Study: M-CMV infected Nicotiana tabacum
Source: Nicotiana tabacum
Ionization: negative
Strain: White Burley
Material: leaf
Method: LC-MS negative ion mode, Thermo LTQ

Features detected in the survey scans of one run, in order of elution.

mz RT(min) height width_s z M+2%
584.7 0.65 2.8e3 3 - -
571.7 0.65 2.8e3 3 - -
788.7 0.65 2.8e3 3 - -
813.4 0.65 2.8e3 3 1 -
504.8 0.65 2.8e3 3 - -
641.9 0.65 2.8e3 3 - -
601.7 0.65 2.7e3 4 - -
566.7 0.65 2.7e3 3 - -
622.8 0.65 2.7e3 2 - -
217.0 0.65 2.6e3 7 - -
879.9 0.65 2.6e3 3 - -
863.8 0.65 2.6e3 3 - -
672.7 0.65 2.5e3 2 - -
720.6 0.65 2.5e3 2 - -
466.7 0.65 2.5e3 3 - -
750.9 0.65 2.4e3 2 - -
841.8 0.65 2.4e3 3 1 -
610.8 0.65 2.4e3 3 - -
739.7 0.65 2.3e3 2 - -
699.8 0.65 2.3e3 2 - -
762.5 0.65 2.3e3 2 - -
432.0 0.65 2.2e3 4 - -
652.7 0.65 2.2e3 4 1 -
649.5 0.65 2.2e3 3 - -
616.7 0.65 2.2e3 4 - -
671.0 0.65 2.2e3 4 - -
778.7 0.65 2.2e3 4 - -
570.7 0.65 2.1e3 3 - -
764.2 0.65 2.1e3 3 - -
947.9 0.65 2.1e3 4 - -
945.4 0.65 2.1e3 3 - -
770.9 0.65 2.0e3 3 - -
646.7 0.65 1.9e3 4 - -
658.0 0.65 1.9e3 4 - -
873.0 0.65 1.8e3 3 - -
738.8 0.65 1.8e3 4 - -
550.7 0.65 1.8e3 3 - -
866.7 0.65 1.8e3 5 - -
467.8 0.65 1.7e3 3 - -
655.8 0.65 1.7e3 4 - -
